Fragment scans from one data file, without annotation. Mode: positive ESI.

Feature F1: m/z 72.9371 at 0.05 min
55.018 | 75; 55.054 | 96; 59.049 | 11; 62.024 | 9; 71.029 | 22; 72.937 | 999

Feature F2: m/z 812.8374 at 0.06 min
64.977 | 199; 71.898 | 82; 72.093 | 87; 118.918 | 63; 145.029 | 69; 372.869 | 83; 484.893 | 65; 490.842 | 686; 508.852 | 421; 526.872 | 72; 530.859 | 165; 648.831 | 999; 730.835 | 652

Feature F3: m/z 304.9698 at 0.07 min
64.977 | 999; 222.967 | 519; 263.901 | 30; 281.912 | 139; 304.970 | 51

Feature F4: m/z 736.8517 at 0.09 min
64.977 | 246; 70.037 | 62; 104.992 | 91; 155.888 | 74; 171.145 | 64; 372.870 | 72; 435.166 | 65; 483.271 | 76; 490.842 | 999; 508.853 | 621; 572.844 | 712; 647.432 | 66; 654.850 | 717; 736.854 | 94

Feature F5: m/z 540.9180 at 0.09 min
64.977 | 999; 104.993 | 441; 112.937 | 148; 160.977 | 155; 184.211 | 142; 249.292 | 158; 284.012 | 144; 377.915 | 162; 384.419 | 144; 459.920 | 445; 495.994 | 140

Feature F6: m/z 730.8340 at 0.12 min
64.977 | 167; 83.975 | 46; 86.037 | 42; 104.992 | 40; 236.781 | 42; 350.865 | 57; 372.868 | 169; 390.878 | 73; 401.402 | 44; 412.883 | 67; 465.161 | 47; 490.842 | 586; 508.852 | 539; 530.858 | 127; 548.869 | 61; 648.831 | 999; 666.840 | 110; 730.835 | 202

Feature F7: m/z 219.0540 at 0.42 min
98.975 | 999; 116.986 | 609; 132.958 | 40; 134.997 | 266; 150.969 | 42; 159.008 | 78; 177.007 | 203; 177.018 | 112; 177.044 | 91; 195.018 | 40

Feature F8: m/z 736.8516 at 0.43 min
53.955 | 59; 64.977 | 227; 80.948 | 67; 104.992 | 88; 412.884 | 86; 414.856 | 93; 490.843 | 819; 508.853 | 676; 526.188 | 65; 572.845 | 999; 654.848 | 738; 689.458 | 76

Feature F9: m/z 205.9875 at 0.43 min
58.979 | 75; 62.982 | 146; 64.977 | 314; 103.006 | 221; 116.053 | 108; 121.017 | 999; 122.020 | 260; 139.027 | 207; 140.031 | 90; 150.135 | 88; 163.027 | 170; 163.064 | 180; 164.031 | 263; 164.067 | 272; 182.042 | 201; 182.078 | 137; 187.977 | 177; 205.988 | 548

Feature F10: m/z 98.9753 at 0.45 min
56.965 | 247; 81.070 | 13; 87.526 | 14; 98.975 | 999

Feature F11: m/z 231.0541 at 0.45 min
73.065 | 999; 98.975 | 665; 116.986 | 375; 128.986 | 38; 134.997 | 166; 158.997 | 57; 159.981 | 31; 170.914 | 31; 177.007 | 154; 188.915 | 35; 188.925 | 36; 189.007 | 33; 189.044 | 62; 189.976 | 41; 195.018 | 42; 206.989 | 43; 207.986 | 31; 231.054 | 260

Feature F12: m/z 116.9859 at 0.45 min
56.965 | 135; 98.975 | 999; 116.986 | 451

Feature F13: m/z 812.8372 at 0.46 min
64.977 | 149; 69.065 | 66; 72.093 | 59; 94.963 | 60; 244.925 | 57; 372.868 | 64; 390.880 | 84; 394.326 | 59; 464.551 | 52; 490.842 | 580; 508.853 | 400; 530.857 | 78; 642.829 | 59; 648.831 | 999; 666.846 | 71; 712.334 | 57; 730.836 | 651

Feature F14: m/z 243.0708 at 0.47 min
98.976 | 41; 116.966 | 201; 140.966 | 208; 156.998 | 38; 158.977 | 999; 183.013 | 38; 201.024 | 325; 218.944 | 250; 219.945 | 126; 225.010 | 40; 236.955 | 67; 241.091 | 34; 243.071 | 225

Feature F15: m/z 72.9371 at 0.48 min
55.018 | 284; 55.054 | 377; 59.049 | 12; 60.958 | 12; 62.024 | 26; 71.029 | 165; 72.937 | 999

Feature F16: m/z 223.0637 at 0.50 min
64.977 | 433; 73.047 | 21; 91.057 | 22; 98.975 | 44; 102.968 | 50; 116.986 | 19; 120.979 | 28; 138.970 | 20; 138.989 | 20; 156.982 | 96; 192.980 | 13; 207.032 | 166; 209.011 | 46; 223.064 | 999

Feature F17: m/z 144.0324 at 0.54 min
101.008 | 61; 102.009 | 218; 102.968 | 172; 103.006 | 59; 119.019 | 259; 120.020 | 999; 120.965 | 48; 120.979 | 111; 121.017 | 202; 126.022 | 78; 137.029 | 43; 138.030 | 236; 139.027 | 32; 144.032 | 464

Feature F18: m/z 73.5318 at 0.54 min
59.521 | 49; 62.024 | 149; 71.029 | 999; 71.529 | 52

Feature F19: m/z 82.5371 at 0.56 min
62.024 | 147; 71.029 | 999; 80.034 | 72

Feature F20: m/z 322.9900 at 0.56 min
64.978 | 545; 104.992 | 999; 180.978 | 900; 185.956 | 288; 198.989 | 803; 320.397 | 263; 322.990 | 674

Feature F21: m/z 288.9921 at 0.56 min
64.977 | 999; 104.992 | 165; 206.989 | 421; 288.993 | 49

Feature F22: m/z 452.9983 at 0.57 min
64.977 | 695; 104.992 | 175; 206.989 | 664; 222.967 | 32; 288.992 | 999

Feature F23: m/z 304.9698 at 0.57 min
64.977 | 999; 104.992 | 34; 222.967 | 536; 240.960 | 50; 304.970 | 51

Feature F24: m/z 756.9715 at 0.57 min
64.977 | 53; 104.992 | 131; 182.952 | 115; 186.995 | 103; 204.994 | 56; 262.982 | 59; 264.955 | 746; 268.998 | 78; 288.993 | 63; 304.970 | 68; 344.985 | 63; 346.959 | 999; 386.934 | 49; 428.960 | 595; 429.007 | 122; 468.937 | 51; 510.962 | 242; 592.964 | 93

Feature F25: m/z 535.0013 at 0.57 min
64.977 | 347; 104.992 | 148; 186.995 | 35; 191.077 | 62; 206.989 | 409; 207.051 | 248; 228.983 | 40; 288.992 | 999; 304.970 | 41; 370.996 | 120; 371.057 | 39; 452.999 | 40

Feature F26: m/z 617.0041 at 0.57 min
64.977 | 270; 104.992 | 120; 186.995 | 48; 206.989 | 372; 228.984 | 31; 268.998 | 36; 288.992 | 999; 304.970 | 38; 370.995 | 191; 452.998 | 152

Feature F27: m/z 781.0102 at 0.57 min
64.977 | 135; 104.992 | 102; 186.995 | 85; 206.989 | 263; 228.984 | 51; 268.999 | 73; 288.992 | 999; 304.969 | 67; 370.995 | 232; 452.998 | 472; 535.001 | 118

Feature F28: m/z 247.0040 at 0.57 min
104.992 | 999; 247.004 | 34

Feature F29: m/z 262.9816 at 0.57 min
104.992 | 999; 262.982 | 47

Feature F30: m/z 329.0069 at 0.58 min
104.992 | 999; 247.004 | 562

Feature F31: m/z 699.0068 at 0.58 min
64.977 | 164; 104.992 | 85; 186.995 | 59; 206.989 | 282; 228.984 | 39; 268.999 | 38; 288.992 | 999; 304.970 | 46; 370.995 | 206; 452.998 | 339; 535.001 | 35

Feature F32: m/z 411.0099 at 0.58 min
104.992 | 922; 186.996 | 40; 247.004 | 999; 329.007 | 282

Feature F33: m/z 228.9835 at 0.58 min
64.977 | 999

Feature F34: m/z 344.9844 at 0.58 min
104.992 | 999; 180.978 | 43; 262.982 | 880; 344.984 | 55

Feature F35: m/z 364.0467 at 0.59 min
104.992 | 43; 200.041 | 999; 240.033 | 74; 304.026 | 90

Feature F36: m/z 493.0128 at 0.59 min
104.992 | 955; 186.995 | 283; 247.004 | 999; 268.999 | 121; 329.007 | 541

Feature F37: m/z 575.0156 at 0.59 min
104.992 | 616; 186.995 | 277; 247.004 | 987; 262.982 | 30; 268.999 | 243; 329.007 | 999; 344.985 | 41; 411.010 | 168; 493.014 | 36

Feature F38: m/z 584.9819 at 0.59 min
104.992 | 999; 162.941 | 120; 175.103 | 65; 186.995 | 800; 191.077 | 873; 228.984 | 77; 244.944 | 281; 262.982 | 96; 268.999 | 596; 284.937 | 60; 326.948 | 186; 338.968 | 146; 339.109 | 196; 355.083 | 220; 408.951 | 165; 420.971 | 199; 490.953 | 98; 572.958 | 60

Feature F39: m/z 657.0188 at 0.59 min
104.992 | 728; 186.995 | 360; 247.004 | 999; 262.981 | 31; 268.999 | 301; 329.007 | 882; 411.010 | 226; 493.012 | 68

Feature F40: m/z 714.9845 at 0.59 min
64.977 | 96; 222.967 | 295; 304.970 | 999; 344.945 | 33; 386.974 | 217; 468.976 | 309

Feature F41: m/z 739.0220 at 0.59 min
104.992 | 510; 186.995 | 468; 247.004 | 846; 268.999 | 608; 329.007 | 999; 344.984 | 56; 411.010 | 317; 433.005 | 71; 493.012 | 307

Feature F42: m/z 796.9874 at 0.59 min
64.977 | 80; 222.967 | 274; 304.970 | 999; 386.973 | 235; 468.975 | 473; 550.978 | 104

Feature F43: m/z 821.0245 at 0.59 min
104.992 | 517; 186.995 | 556; 247.004 | 906; 262.982 | 45; 268.999 | 737; 329.007 | 999; 344.984 | 56; 411.010 | 280; 433.004 | 119; 493.013 | 391

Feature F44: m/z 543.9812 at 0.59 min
104.992 | 999; 164.921 | 182; 186.995 | 700; 191.077 | 31; 228.984 | 35; 244.944 | 62; 246.924 | 532; 268.999 | 492; 326.948 | 59; 328.927 | 525; 410.929 | 228; 492.932 | 221

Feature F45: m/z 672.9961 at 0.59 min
104.992 | 224; 262.981 | 744; 344.984 | 999; 426.987 | 82; 508.990 | 41

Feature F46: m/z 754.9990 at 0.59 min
104.992 | 143; 186.995 | 31; 262.982 | 631; 268.999 | 31; 344.984 | 999; 426.987 | 117; 508.990 | 161

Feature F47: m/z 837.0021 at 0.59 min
104.992 | 141; 186.995 | 47; 262.981 | 623; 268.999 | 57; 344.984 | 999; 426.987 | 117; 508.990 | 238

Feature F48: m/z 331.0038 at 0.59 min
80.948 | 781; 82.945 | 48; 96.922 | 811; 98.919 | 222; 104.992 | 67; 132.987 | 581; 134.019 | 66; 160.035 | 241; 161.038 | 133; 173.030 | 55; 191.040 | 999; 211.069 | 188; 212.975 | 95; 213.022 | 48; 214.893 | 169; 270.981 | 65; 273.082 | 128; 287.121 | 108

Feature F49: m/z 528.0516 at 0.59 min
59.073 | 37; 61.939 | 34; 104.992 | 282; 119.008 | 58; 186.995 | 185; 191.076 | 41; 200.041 | 999; 201.012 | 39; 222.023 | 69; 240.033 | 125; 268.999 | 118; 281.994 | 98; 282.044 | 115; 283.014 | 115; 304.026 | 451; 364.047 | 60; 386.030 | 43; 401.062 | 34

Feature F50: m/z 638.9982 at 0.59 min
64.977 | 437; 104.992 | 30; 186.996 | 39; 228.984 | 999; 268.999 | 43; 392.990 | 293; 474.993 | 54

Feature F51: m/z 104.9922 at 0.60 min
52.060 | 85; 55.376 | 58; 65.542 | 63; 80.153 | 72; 92.147 | 74; 99.465 | 69; 104.992 | 999

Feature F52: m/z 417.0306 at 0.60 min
104.992 | 999; 171.022 | 113; 177.061 | 78; 186.995 | 727; 191.077 | 59; 253.025 | 94; 268.999 | 292; 335.051 | 32

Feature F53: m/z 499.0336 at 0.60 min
104.992 | 999; 171.022 | 205; 186.995 | 964; 253.025 | 322; 268.999 | 986

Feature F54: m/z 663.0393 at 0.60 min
104.992 | 386; 171.022 | 58; 186.995 | 764; 253.025 | 129; 268.999 | 999; 335.028 | 37; 351.001 | 81; 417.029 | 99; 433.005 | 120

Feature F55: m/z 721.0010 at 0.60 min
64.977 | 416; 104.992 | 34; 186.995 | 49; 228.983 | 999; 268.999 | 49; 392.989 | 342; 474.992 | 127

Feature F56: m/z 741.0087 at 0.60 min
104.992 | 430; 186.995 | 688; 228.984 | 707; 246.924 | 360; 248.918 | 306; 249.001 | 169; 268.999 | 999; 328.927 | 293; 330.922 | 633; 331.005 | 337; 392.990 | 334; 410.930 | 157; 412.929 | 313; 433.005 | 199; 474.992 | 207; 494.930 | 350; 495.006 | 143; 576.929 | 209

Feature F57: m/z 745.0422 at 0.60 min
104.992 | 333; 171.022 | 42; 186.995 | 683; 253.025 | 98; 268.999 | 999; 351.001 | 57; 417.029 | 103; 433.004 | 188; 499.032 | 66; 515.008 | 48

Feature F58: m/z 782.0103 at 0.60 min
64.977 | 109; 104.992 | 323; 186.996 | 579; 191.077 | 182; 228.984 | 624; 229.987 | 46; 268.999 | 999; 270.003 | 67; 288.913 | 60; 289.994 | 68; 351.002 | 63; 370.915 | 65; 392.990 | 292; 393.994 | 46; 433.005 | 190; 474.993 | 129; 515.007 | 102; 556.997 | 116

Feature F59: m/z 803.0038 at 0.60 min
64.977 | 320; 104.992 | 46; 186.995 | 63; 228.984 | 999; 268.999 | 82; 392.990 | 393; 474.992 | 196; 556.996 | 72

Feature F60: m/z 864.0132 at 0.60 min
64.977 | 128; 104.992 | 269; 186.995 | 585; 228.984 | 838; 268.999 | 999; 270.003 | 60; 288.992 | 112; 289.994 | 128; 351.002 | 68; 392.989 | 425; 433.004 | 278; 453.998 | 92; 474.992 | 227; 515.008 | 175; 536.003 | 52; 556.995 | 184; 638.998 | 101; 721.004 | 59
